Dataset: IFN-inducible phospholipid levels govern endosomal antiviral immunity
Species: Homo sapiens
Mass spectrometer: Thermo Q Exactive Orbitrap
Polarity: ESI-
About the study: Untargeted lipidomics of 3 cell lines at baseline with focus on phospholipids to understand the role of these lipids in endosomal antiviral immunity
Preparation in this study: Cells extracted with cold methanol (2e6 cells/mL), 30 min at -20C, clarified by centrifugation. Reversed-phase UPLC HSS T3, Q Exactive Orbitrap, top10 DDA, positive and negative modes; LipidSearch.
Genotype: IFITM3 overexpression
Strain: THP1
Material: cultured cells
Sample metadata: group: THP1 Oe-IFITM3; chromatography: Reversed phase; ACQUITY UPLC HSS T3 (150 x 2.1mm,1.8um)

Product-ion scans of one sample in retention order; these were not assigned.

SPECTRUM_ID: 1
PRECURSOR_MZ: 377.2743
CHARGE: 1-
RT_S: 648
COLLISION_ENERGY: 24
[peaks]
#1 92.0744 = 1.000
#2 101.1048 = 0.390
#3 127.0006 = 0.408
#4 159.1531 = 0.386
$$$$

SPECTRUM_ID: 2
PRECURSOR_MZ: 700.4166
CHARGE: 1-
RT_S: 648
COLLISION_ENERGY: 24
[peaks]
#1 61.9870 = 1.000
#2 92.0734 = 0.077
#3 152.0915 = 0.065
#4 212.1161 = 0.060
#5 255.2324 = 0.071
#6 337.3690 = 0.064
$$$$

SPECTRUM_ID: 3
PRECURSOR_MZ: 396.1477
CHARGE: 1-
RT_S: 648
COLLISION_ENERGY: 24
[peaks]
#1 61.9871 = 0.584
#2 61.9896 = 0.097
#3 78.8826 = 0.105
#4 83.0489 = 0.439
#5 92.0752 = 0.183
#6 127.8541 = 0.099
#7 198.8930 = 0.128
#8 311.1696 = 1.000
#9 312.1723 = 0.309
#10 339.2034 = 0.179
#11 347.7707 = 0.123
$$$$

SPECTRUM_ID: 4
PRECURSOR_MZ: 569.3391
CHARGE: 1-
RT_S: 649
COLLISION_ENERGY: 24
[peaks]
#1 61.9871 = 0.172
#2 70.0073 = 0.135
#3 72.0036 = 0.147
#4 92.0763 = 0.504
#5 120.1621 = 0.221
#6 121.0280 = 0.175
#7 252.9282 = 0.189
#8 391.2337 = 1.000
#9 392.2381 = 0.363
$$$$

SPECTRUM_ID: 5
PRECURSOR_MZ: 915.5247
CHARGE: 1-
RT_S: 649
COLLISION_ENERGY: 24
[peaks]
#1 78.9578 = 0.194
#2 92.0721 = 0.238
#3 92.0769 = 0.200
#4 217.8059 = 0.186
#5 241.0119 = 0.191
#6 255.2315 = 0.211
#7 279.2365 = 0.233
#8 337.6543 = 0.175
#9 493.7870 = 0.196
#10 554.6968 = 0.191
#11 617.6259 = 0.189
#12 651.2588 = 0.175
#13 833.5212 = 1.000
#14 834.5261 = 0.330
$$$$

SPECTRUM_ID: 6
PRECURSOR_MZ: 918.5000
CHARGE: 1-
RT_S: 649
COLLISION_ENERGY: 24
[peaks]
#1 92.0715 = 0.268
#2 92.0765 = 0.412
#3 338.8682 = 0.245
#4 369.8362 = 0.214
#5 391.2252 = 0.286
#6 394.1060 = 0.200
#7 833.5215 = 1.000
#8 834.5178 = 0.630
#9 835.5224 = 0.345
#10 893.8992 = 0.243
$$$$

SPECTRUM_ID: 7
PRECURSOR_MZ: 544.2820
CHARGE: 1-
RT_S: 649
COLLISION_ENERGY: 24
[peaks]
#1 61.9871 = 1.000
#2 83.0191 = 0.091
#3 83.0238 = 0.440
#4 235.1813 = 0.121
#5 268.8311 = 0.116
#6 353.9977 = 0.116
$$$$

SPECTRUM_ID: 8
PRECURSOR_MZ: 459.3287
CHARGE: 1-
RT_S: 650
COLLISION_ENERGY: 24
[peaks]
#1 51.0354 = 0.018
#2 51.0376 = 0.043
#3 57.9257 = 0.011
#4 61.9870 = 0.019
#5 92.0738 = 0.033
#6 102.1144 = 0.013
#7 240.9959 = 0.017
#8 288.1877 = 0.016
#9 402.2522 = 0.015
#10 459.3281 = 1.000
$$$$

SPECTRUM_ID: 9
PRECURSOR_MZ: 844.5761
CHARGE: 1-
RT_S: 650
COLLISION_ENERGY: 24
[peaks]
#1 61.9871 = 0.546
#2 83.0235 = 0.802
#3 92.0731 = 0.953
#4 214.9304 = 0.508
#5 224.7839 = 0.482
#6 225.9907 = 0.487
#7 235.9494 = 0.512
#8 248.8975 = 0.518
#9 281.2496 = 0.648
#10 295.2289 = 0.645
#11 319.2316 = 0.659
#12 729.1768 = 0.597
#13 784.5454 = 1.000
#14 841.3212 = 0.606
$$$$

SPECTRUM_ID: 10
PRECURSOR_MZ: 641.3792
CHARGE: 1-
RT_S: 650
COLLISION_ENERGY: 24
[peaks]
#1 92.0736 = 1.000
#2 380.2991 = 0.425
#3 463.2712 = 0.540
#4 500.4577 = 0.437
#5 595.3679 = 0.866
$$$$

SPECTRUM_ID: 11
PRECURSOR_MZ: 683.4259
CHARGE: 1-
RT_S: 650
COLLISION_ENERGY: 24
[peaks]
#1 115.9196 = 0.309
#2 140.8341 = 0.304
#3 158.9749 = 0.328
#4 159.8293 = 0.300
#5 351.1930 = 0.286
#6 447.4147 = 0.292
#7 505.3214 = 1.000
#8 506.3246 = 0.406
#9 639.4267 = 0.314
$$$$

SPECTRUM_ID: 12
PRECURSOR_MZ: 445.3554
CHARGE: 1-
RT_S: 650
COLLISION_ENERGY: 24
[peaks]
#1 55.0080 = 0.197
#2 61.9871 = 0.300
#3 92.0728 = 0.275
#4 134.9240 = 0.239
#5 203.9278 = 0.251
#6 245.7805 = 0.239
#7 327.0863 = 0.318
#8 445.3571 = 1.000
$$$$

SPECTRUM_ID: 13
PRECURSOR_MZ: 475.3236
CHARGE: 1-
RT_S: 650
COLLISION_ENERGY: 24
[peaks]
#1 61.9870 = 0.641
#2 82.9796 = 0.663
#3 112.9681 = 0.839
#4 114.0098 = 0.731
#5 119.9937 = 0.789
#6 276.2827 = 0.746
#7 311.1692 = 1.000
#8 325.1853 = 0.897
#9 469.8700 = 0.695
#10 475.3224 = 0.921
$$$$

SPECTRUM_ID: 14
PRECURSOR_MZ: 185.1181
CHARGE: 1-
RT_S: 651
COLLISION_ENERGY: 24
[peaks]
#1 59.0124 = 0.400
#2 61.9870 = 0.597
#3 115.9194 = 0.226
#4 123.0807 = 0.212
#5 141.0916 = 0.219
#6 180.8567 = 0.211
#7 185.1180 = 1.000
$$$$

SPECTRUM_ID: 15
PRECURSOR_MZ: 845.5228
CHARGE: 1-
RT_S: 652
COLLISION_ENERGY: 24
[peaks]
#1 61.9871 = 0.532
#2 83.0237 = 0.821
#3 92.0736 = 0.341
#4 130.8793 = 0.349
#5 216.1773 = 0.364
#6 241.0105 = 0.648
#7 255.2346 = 0.456
#8 264.0811 = 0.396
#9 377.7612 = 0.417
#10 455.4212 = 0.391
#11 642.6285 = 0.378
#12 845.5203 = 1.000
$$$$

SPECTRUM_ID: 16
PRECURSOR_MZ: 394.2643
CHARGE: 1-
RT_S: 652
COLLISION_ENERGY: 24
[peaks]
#1 51.9273 = 0.100
#2 59.0125 = 1.000
#3 60.0157 = 0.118
#4 60.9114 = 0.101
#5 61.9869 = 0.449
#6 72.9168 = 0.111
#7 111.9198 = 0.106
#8 134.0932 = 0.108
#9 134.1724 = 0.111
#10 185.0892 = 0.104
#11 311.1687 = 0.798
#12 325.1841 = 0.615
#13 326.1888 = 0.257
$$$$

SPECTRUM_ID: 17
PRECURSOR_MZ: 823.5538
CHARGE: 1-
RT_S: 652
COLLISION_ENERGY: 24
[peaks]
#1 59.8872 = 0.050
#2 61.9870 = 1.000
#3 92.0757 = 0.122
#4 281.2484 = 0.198
#5 306.7183 = 0.069
#6 331.2646 = 0.079
#7 513.5950 = 0.083
#8 666.8183 = 0.076
$$$$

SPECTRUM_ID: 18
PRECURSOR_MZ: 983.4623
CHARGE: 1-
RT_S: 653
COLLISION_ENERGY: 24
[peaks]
#1 71.0347 = 0.132
#2 92.0737 = 0.408
#3 116.9279 = 0.171
#4 163.9265 = 0.189
#5 283.2642 = 0.302
#6 292.8117 = 0.188
#7 297.3294 = 0.215
#8 419.2594 = 0.212
#9 741.5707 = 0.206
#10 804.3955 = 0.212
#11 883.5392 = 1.000
#12 884.5405 = 0.368
#13 965.4553 = 0.217
$$$$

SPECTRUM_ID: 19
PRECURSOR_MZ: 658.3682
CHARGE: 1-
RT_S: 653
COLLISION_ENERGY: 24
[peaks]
#1 61.9870 = 1.000
#2 78.9900 = 0.074
#3 92.0724 = 0.125
#4 92.0771 = 0.070
#5 100.0356 = 0.065
#6 239.1460 = 0.063
#7 331.9808 = 0.069
#8 341.6956 = 0.073
$$$$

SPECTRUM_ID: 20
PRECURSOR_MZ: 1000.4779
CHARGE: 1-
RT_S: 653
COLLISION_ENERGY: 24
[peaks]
#1 70.9438 = 0.150
#2 92.0760 = 0.432
#3 221.7551 = 0.170
#4 315.9421 = 0.353
#5 388.9793 = 0.171
#6 389.9760 = 0.544
#7 414.8018 = 0.191
#8 655.2417 = 0.488
#9 656.2441 = 1.000
#10 657.2394 = 0.464
#11 674.1877 = 0.300
#12 883.5081 = 0.199
$$$$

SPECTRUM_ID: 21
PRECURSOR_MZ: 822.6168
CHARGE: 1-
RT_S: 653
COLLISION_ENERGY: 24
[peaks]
#1 61.9871 = 1.000
#2 100.0617 = 0.071
#3 109.0098 = 0.067
#4 130.9973 = 0.059
#5 153.9618 = 0.062
#6 211.1234 = 0.059
#7 281.2498 = 0.109
#8 358.2677 = 0.076
$$$$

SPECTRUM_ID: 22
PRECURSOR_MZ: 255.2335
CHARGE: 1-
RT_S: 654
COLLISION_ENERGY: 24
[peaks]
#1 253.2175 = 0.013
#2 255.2334 = 1.000
$$$$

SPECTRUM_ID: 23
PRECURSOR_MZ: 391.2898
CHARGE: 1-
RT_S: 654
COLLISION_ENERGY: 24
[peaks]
#1 59.0125 = 1.000
$$$$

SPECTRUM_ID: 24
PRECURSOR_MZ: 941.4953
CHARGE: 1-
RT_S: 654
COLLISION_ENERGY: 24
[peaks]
#1 92.0725 = 0.183
#2 92.0775 = 0.139
#3 241.0115 = 0.391
#4 281.2488 = 0.124
#5 283.2651 = 0.176
#6 301.2171 = 0.133
#7 419.2578 = 0.117
#8 581.3163 = 0.108
#9 621.4515 = 0.116
#10 625.3036 = 0.116
#11 859.5328 = 0.570
#12 860.5312 = 0.269
#13 883.5367 = 1.000
#14 884.5386 = 0.458
$$$$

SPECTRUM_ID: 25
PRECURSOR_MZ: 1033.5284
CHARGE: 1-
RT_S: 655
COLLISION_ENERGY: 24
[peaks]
#1 92.0735 = 0.482
#2 195.0132 = 0.181
#3 237.9022 = 0.167
#4 241.0126 = 0.301
#5 270.0745 = 0.180
#6 683.8223 = 0.211
#7 845.4786 = 0.173
#8 883.5441 = 1.000
#9 884.5339 = 0.479
$$$$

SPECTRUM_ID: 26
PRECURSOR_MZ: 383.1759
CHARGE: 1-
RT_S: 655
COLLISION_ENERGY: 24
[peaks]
#1 59.0126 = 1.000
#2 90.9924 = 0.088
#3 124.9111 = 0.093
#4 146.9551 = 0.091
#5 212.0887 = 0.087
#6 297.1540 = 0.189
#7 323.1546 = 0.204
#8 325.1820 = 0.107
$$$$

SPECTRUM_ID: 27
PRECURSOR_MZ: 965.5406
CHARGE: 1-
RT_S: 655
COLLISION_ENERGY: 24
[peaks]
#1 92.0748 = 0.130
#2 152.9951 = 0.084
#3 223.0009 = 0.058
#4 241.0125 = 0.311
#5 257.2277 = 0.048
#6 283.2654 = 0.215
#7 297.0391 = 0.042
#8 301.2172 = 0.160
#9 315.0526 = 0.038
#10 419.2564 = 0.156
#11 510.1566 = 0.040
#12 581.3104 = 0.158
#13 883.5377 = 1.000
#14 884.5384 = 0.582
$$$$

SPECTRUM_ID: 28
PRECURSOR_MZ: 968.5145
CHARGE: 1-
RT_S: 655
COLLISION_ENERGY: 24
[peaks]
#1 92.0727 = 0.109
#2 152.9954 = 0.115
#3 223.0018 = 0.072
#4 241.0119 = 0.376
#5 283.2648 = 0.211
#6 284.2677 = 0.062
#7 301.2165 = 0.198
#8 419.2582 = 0.210
#9 581.3098 = 0.133
#10 582.3101 = 0.053
#11 883.5375 = 1.000
#12 884.5370 = 0.695
#13 885.5363 = 0.191
#14 886.5432 = 0.091
$$$$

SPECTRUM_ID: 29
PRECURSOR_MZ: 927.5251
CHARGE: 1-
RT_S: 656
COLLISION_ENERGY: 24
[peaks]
#1 118.1252 = 0.155
#2 172.9760 = 0.186
#3 241.0128 = 0.374
#4 264.3054 = 0.172
#5 281.2487 = 0.223
#6 494.4956 = 0.194
#7 859.5428 = 1.000
#8 860.5385 = 0.682
$$$$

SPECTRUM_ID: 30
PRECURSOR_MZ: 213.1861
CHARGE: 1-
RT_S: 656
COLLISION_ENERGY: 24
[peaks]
#1 59.0124 = 0.077
#2 61.9870 = 0.097
#3 83.0234 = 0.057
#4 92.0714 = 0.079
#5 92.0763 = 0.115
#6 105.0471 = 0.062
#7 167.8725 = 0.110
#8 168.8280 = 0.069
#9 168.9893 = 0.103
#10 180.0334 = 0.122
#11 180.8586 = 0.086
#12 197.9900 = 0.057
#13 213.1859 = 1.000
$$$$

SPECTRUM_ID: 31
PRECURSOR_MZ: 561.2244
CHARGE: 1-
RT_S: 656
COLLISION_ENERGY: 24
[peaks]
#1 50.0428 = 0.313
#2 61.9867 = 0.420
#3 111.9100 = 0.326
#4 133.0493 = 0.390
#5 147.0498 = 0.346
#6 162.7990 = 0.358
#7 383.1195 = 1.000
#8 488.5269 = 0.458
#9 558.2766 = 0.457
$$$$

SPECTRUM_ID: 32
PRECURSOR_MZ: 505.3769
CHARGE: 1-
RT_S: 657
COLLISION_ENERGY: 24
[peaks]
#1 59.0125 = 1.000
#2 445.3540 = 0.080
#3 446.3553 = 0.044
#4 459.3309 = 0.089
#5 460.3324 = 0.035
$$$$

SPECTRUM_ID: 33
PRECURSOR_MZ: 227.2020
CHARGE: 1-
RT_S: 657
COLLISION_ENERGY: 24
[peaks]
#1 58.0761 = 0.027
#2 59.0124 = 0.064
#3 61.9869 = 0.161
#4 64.9363 = 0.029
#5 66.0945 = 0.029
#6 92.0713 = 0.045
#7 92.0764 = 0.062
#8 154.9271 = 0.038
#9 207.8160 = 0.032
#10 225.1859 = 0.040
#11 227.2018 = 1.000
$$$$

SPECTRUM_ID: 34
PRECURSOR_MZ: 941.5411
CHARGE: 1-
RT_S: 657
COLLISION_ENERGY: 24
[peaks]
#1 81.0699 = 0.073
#2 167.1941 = 0.080
#3 241.0124 = 0.386
#4 301.2176 = 0.106
#5 305.2496 = 0.127
#6 492.7113 = 0.114
#7 581.3130 = 0.087
#8 859.5385 = 1.000
#9 860.5422 = 0.500
#10 883.5322 = 0.385
#11 884.5350 = 0.229
$$$$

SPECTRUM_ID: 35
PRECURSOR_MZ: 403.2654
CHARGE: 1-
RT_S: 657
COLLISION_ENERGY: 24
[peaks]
#1 61.9870 = 0.473
#2 87.0273 = 0.152
#3 92.0755 = 0.223
#4 98.0111 = 0.174
#5 104.9190 = 0.140
#6 104.9851 = 0.155
#7 299.9235 = 0.176
#8 334.1147 = 0.150
#9 403.2656 = 1.000
$$$$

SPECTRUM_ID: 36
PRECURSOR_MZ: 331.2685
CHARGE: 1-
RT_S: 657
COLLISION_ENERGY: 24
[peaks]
#1 50.0334 = 0.123
#2 61.9870 = 0.171
#3 92.0728 = 0.176
#4 166.0521 = 0.157
#5 191.8762 = 0.145
#6 262.9917 = 0.163
#7 331.2686 = 1.000
$$$$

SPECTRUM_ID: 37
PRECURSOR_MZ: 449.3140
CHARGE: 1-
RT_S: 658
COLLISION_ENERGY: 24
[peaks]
#1 61.9869 = 1.000
#2 92.0752 = 0.999
#3 139.9887 = 0.526
#4 161.8320 = 0.563
#5 269.0360 = 0.531
#6 270.0346 = 0.647
#7 341.0134 = 0.513
$$$$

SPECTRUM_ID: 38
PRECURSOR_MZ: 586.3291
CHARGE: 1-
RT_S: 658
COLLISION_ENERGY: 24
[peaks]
#1 61.9870 = 1.000
#2 111.6546 = 0.036
#3 137.8178 = 0.032
#4 576.4552 = 0.031
$$$$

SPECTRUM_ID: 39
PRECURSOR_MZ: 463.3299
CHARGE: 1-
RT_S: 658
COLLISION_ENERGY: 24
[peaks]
#1 59.0125 = 1.000
#2 61.9871 = 0.263
#3 92.0739 = 0.067
#4 292.9468 = 0.038
#5 403.3076 = 0.049
#6 461.3356 = 0.087
$$$$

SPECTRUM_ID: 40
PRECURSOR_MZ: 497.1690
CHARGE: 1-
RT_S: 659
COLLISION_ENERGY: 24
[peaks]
#1 92.0769 = 0.283
#2 123.9659 = 0.173
#3 290.8738 = 0.174
#4 364.7960 = 0.192
#5 497.1687 = 1.000
$$$$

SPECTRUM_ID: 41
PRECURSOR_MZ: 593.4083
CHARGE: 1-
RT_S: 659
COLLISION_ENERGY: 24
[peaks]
#1 61.9870 = 0.588
#2 92.0742 = 1.000
#3 178.2029 = 0.547
#4 390.0800 = 0.623
#5 476.8733 = 0.690
#6 517.3420 = 0.603
$$$$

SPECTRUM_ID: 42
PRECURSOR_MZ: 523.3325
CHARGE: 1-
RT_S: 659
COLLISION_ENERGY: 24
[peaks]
#1 61.9870 = 1.000
#2 82.8853 = 0.080
#3 129.1390 = 0.078
#4 171.2027 = 0.105
#5 391.2373 = 0.538
#6 392.2393 = 0.172
$$$$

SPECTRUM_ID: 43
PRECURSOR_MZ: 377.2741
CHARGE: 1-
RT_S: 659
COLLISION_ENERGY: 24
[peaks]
#1 57.8386 = 0.331
#2 64.6868 = 0.306
#3 76.7958 = 0.376
#4 92.0742 = 1.000
#5 148.2562 = 0.340
#6 227.4663 = 0.340
#7 316.0626 = 0.352
$$$$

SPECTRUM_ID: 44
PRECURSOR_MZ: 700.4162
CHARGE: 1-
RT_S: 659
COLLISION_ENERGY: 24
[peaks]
#1 53.0595 = 0.046
#2 53.8988 = 0.047
#3 61.9870 = 1.000
#4 92.0729 = 0.153
#5 105.8793 = 0.055
#6 108.1088 = 0.052
#7 266.2947 = 0.062
#8 287.8691 = 0.078
$$$$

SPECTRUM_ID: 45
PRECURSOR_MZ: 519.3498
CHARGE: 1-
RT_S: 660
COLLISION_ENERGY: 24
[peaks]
#1 51.0373 = 0.050
#2 57.9741 = 0.033
#3 59.0124 = 0.057
#4 61.9870 = 0.062
#5 341.0758 = 0.062
#6 396.8182 = 0.038
#7 459.3282 = 1.000
#8 460.3310 = 0.362
$$$$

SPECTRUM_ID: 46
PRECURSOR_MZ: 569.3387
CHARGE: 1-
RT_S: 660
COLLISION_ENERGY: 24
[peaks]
#1 50.9862 = 0.105
#2 61.9872 = 0.174
#3 121.0282 = 0.193
#4 223.2037 = 0.154
#5 282.8524 = 0.139
#6 299.7289 = 0.150
#7 339.8936 = 0.144
#8 391.2332 = 1.000
#9 392.2365 = 0.425
#10 523.3337 = 0.413
$$$$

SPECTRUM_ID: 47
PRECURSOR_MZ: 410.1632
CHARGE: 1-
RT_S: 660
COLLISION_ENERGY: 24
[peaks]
#1 61.9868 = 0.252
#2 92.0728 = 0.233
#3 111.0803 = 0.195
#4 115.1027 = 0.099
#5 125.0952 = 0.136
#6 160.9492 = 0.099
#7 230.0898 = 0.117
#8 325.1843 = 1.000
#9 326.1899 = 0.340
#10 410.1620 = 0.131
$$$$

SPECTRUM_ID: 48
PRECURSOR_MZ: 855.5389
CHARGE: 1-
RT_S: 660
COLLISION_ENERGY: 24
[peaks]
#1 61.9869 = 0.145
#2 112.8722 = 0.128
#3 251.7298 = 0.135
#4 255.2329 = 0.184
#5 281.2498 = 1.000
#6 596.1365 = 0.138
#7 690.6818 = 0.150
#8 728.6974 = 0.145
#9 745.1826 = 0.159
#10 845.0886 = 0.161
$$$$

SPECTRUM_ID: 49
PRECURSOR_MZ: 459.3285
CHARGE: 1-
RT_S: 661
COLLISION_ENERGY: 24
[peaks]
#1 51.0374 = 0.039
#2 61.9868 = 0.023
#3 92.0777 = 0.030
#4 100.8538 = 0.014
#5 136.9836 = 0.014
#6 162.1037 = 0.016
#7 206.7835 = 0.018
#8 287.8750 = 0.017
#9 459.3281 = 1.000
$$$$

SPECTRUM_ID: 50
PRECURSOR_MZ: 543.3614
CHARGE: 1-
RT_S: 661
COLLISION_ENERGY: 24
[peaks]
#1 60.9042 = 0.031
#2 61.9870 = 0.237
#3 83.0238 = 1.000
#4 92.0750 = 0.062
#5 255.2983 = 0.032
#6 365.1411 = 0.036
$$$$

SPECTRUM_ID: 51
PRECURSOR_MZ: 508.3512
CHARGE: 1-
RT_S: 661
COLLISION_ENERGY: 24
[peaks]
#1 52.0103 = 0.047
#2 59.0125 = 0.603
#3 60.0159 = 0.056
#4 61.9871 = 1.000
#5 76.0179 = 0.054
#6 92.0735 = 0.109
#7 261.1346 = 0.062
#8 339.1998 = 0.057
#9 375.7214 = 0.061
#10 429.9164 = 0.062
#11 460.3328 = 0.404
#12 461.3339 = 0.198
$$$$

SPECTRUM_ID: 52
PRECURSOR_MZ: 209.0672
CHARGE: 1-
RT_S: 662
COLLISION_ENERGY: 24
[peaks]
#1 61.9869 = 0.292
#2 76.9687 = 0.229
#3 89.9239 = 0.136
#4 90.9221 = 0.214
#5 110.9518 = 0.121
#6 113.0581 = 0.128
#7 119.9616 = 0.322
#8 141.0160 = 0.137
#9 176.8584 = 0.229
#10 191.0567 = 0.135
#11 207.0123 = 0.375
#12 209.0667 = 1.000
$$$$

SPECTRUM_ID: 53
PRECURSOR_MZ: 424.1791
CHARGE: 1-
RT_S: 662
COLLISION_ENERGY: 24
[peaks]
#1 59.9515 = 0.122
#2 61.9870 = 0.472
#3 82.9016 = 0.136
#4 339.2014 = 1.000
#5 340.2046 = 0.322
$$$$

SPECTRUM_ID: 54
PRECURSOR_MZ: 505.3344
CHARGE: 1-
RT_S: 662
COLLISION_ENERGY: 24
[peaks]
#1 51.0374 = 0.036
#2 59.0125 = 1.000
#3 445.3561 = 0.061
#4 459.3282 = 0.707
#5 460.3318 = 0.260
$$$$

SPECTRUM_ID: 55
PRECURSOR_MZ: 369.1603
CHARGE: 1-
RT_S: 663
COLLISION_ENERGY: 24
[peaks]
#1 61.9870 = 1.000
#2 92.0729 = 0.719
#3 188.2204 = 0.362
#4 311.1712 = 0.838
$$$$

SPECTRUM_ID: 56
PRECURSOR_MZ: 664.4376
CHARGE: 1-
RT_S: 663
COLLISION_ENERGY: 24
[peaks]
#1 61.9868 = 0.319
#2 85.8632 = 0.289
#3 92.0738 = 0.573
#4 294.0758 = 0.292
#5 297.9450 = 0.298
#6 301.2186 = 1.000
$$$$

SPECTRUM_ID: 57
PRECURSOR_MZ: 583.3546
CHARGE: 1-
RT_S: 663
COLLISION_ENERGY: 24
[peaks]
#1 92.0749 = 0.314
#2 96.9526 = 0.160
#3 126.1300 = 0.197
#4 133.0910 = 0.175
#5 391.2344 = 1.000
#6 392.2382 = 0.257
#7 523.3298 = 0.348
$$$$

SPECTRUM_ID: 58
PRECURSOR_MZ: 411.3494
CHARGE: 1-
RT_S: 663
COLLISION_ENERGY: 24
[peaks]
#1 61.9870 = 0.279
#2 116.0700 = 0.140
#3 125.0961 = 0.453
#4 155.0010 = 0.128
#5 325.1844 = 1.000
#6 326.1887 = 0.242
#7 411.3485 = 0.269
$$$$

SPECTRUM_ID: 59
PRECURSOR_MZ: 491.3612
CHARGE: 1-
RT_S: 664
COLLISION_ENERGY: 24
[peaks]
#1 61.9871 = 0.811
#2 62.9918 = 0.451
#3 68.0394 = 0.492
#4 75.0411 = 0.546
#5 89.9474 = 0.605
#6 92.0726 = 1.000
#7 102.0752 = 0.525
#8 116.1198 = 0.553
#9 126.0819 = 0.544
#10 325.1867 = 0.889
#11 354.3904 = 0.682
$$$$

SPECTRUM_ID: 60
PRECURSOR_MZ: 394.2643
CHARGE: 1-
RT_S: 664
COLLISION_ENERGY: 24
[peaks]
#1 59.0125 = 1.000
#2 60.0156 = 0.115
#3 60.9381 = 0.069
#4 61.9869 = 0.340
#5 78.9018 = 0.075
#6 92.0772 = 0.142
#7 197.8883 = 0.086
#8 311.1701 = 0.555
#9 325.1849 = 0.397
#10 326.1887 = 0.217
$$$$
